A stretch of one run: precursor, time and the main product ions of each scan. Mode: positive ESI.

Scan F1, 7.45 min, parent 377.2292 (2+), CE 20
**ABUNDANT** 133.0832
**LESS ABUNDANT** 122.0623	155.0677	129.0526	177.1082	221.1337	100.0484
**LOW ABUNDANCE** 175.1060	219.6134	166.0963	317.2410	144.0774	111.0423	188.0998

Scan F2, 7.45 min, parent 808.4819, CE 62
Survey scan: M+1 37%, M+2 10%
**ABUNDANT** 133.0835	129.0495
**LESS ABUNDANT** 155.0684	133.0546
**LOW ABUNDANCE** 278.8460

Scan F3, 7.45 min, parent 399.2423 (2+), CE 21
**ABUNDANT** 133.0853
**LESS ABUNDANT** 111.0423	122.0630	144.0754	129.0528	100.0509	177.1089
**LOW ABUNDANCE** 127.0369	155.0678	173.0760	175.0922	123.0696	131.0673	287.1419

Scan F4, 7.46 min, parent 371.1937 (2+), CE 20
**ABUNDANT** 133.0835	565.2730
**LESS ABUNDANT** 102.5685	609.3002	113.0568	129.0534	311.1216	313.1152	315.1286	195.1206
**LOW ABUNDANCE** 131.0667	177.1097	134.0866	121.0623

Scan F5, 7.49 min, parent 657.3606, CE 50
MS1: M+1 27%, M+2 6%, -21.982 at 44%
**ABUNDANT** 657.3594
**LOW ABUNDANCE** 305.1611	613.3265	166.1179	655.2903	199.0931	156.0718	133.0836	595.3107	594.8943	131.0865	655.3443

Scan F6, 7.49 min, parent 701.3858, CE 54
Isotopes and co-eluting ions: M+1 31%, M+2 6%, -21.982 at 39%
**ABUNDANT** 701.3852
**LOW ABUNDANCE** 698.3574	133.0830	145.9812	273.0955	267.1712	699.3585	699.4146	294.0938	619.1689	145.0142	657.3458

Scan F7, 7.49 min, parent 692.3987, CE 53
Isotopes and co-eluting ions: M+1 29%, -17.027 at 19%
**ABUNDANT** 133.0835	113.0568
**LESS ABUNDANT** 137.0576	129.0490	125.0568	115.0541	129.0371	289.1221	111.0400
**LOW ABUNDANCE** 513.3280	117.0861	111.1171	656.8932	641.2446

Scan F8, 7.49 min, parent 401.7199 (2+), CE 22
**ABUNDANT** 133.0836	111.0429	653.3261	609.3006
**LESS ABUNDANT** 565.2722	155.0690	654.3293	391.1870	566.2777	131.0673	134.0878	177.1076	697.3501	393.2005

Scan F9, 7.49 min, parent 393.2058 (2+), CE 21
**ABUNDANT** 133.0849	113.0576
**LESS ABUNDANT** 111.0433	653.3260	609.2989	155.0670	697.3501	129.0514	122.5664	100.0488	393.2050	391.1837	303.1365	122.0634

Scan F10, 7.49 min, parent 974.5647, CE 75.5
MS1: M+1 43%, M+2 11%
**ABUNDANT** 164.9129	452.9764	559.1956	488.2527
**LESS ABUNDANT** 133.0838

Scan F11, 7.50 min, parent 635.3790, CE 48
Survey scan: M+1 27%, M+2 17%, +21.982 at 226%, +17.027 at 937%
**ABUNDANT** 133.0837
**LESS ABUNDANT** 107.0660	101.0476	286.1100	141.0914	255.1057	297.1117	267.1142	271.1364	156.9355	318.0890	284.1072
**LOW ABUNDANCE** 457.3293	343.0988

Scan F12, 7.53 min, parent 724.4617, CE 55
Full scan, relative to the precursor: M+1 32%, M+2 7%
**ABUNDANT** 147.0399	133.0834
**LESS ABUNDANT** 199.1029	397.9930	174.0980	144.9327	135.0856
**LOW ABUNDANCE** 159.0892

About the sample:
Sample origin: Homo sapiens
Acquired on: Agilent 6550 QTOF
Sample: method: RPLC positive mode; material: follicular fluid; sample source: Follicular fluid; fertility status: Control
Study: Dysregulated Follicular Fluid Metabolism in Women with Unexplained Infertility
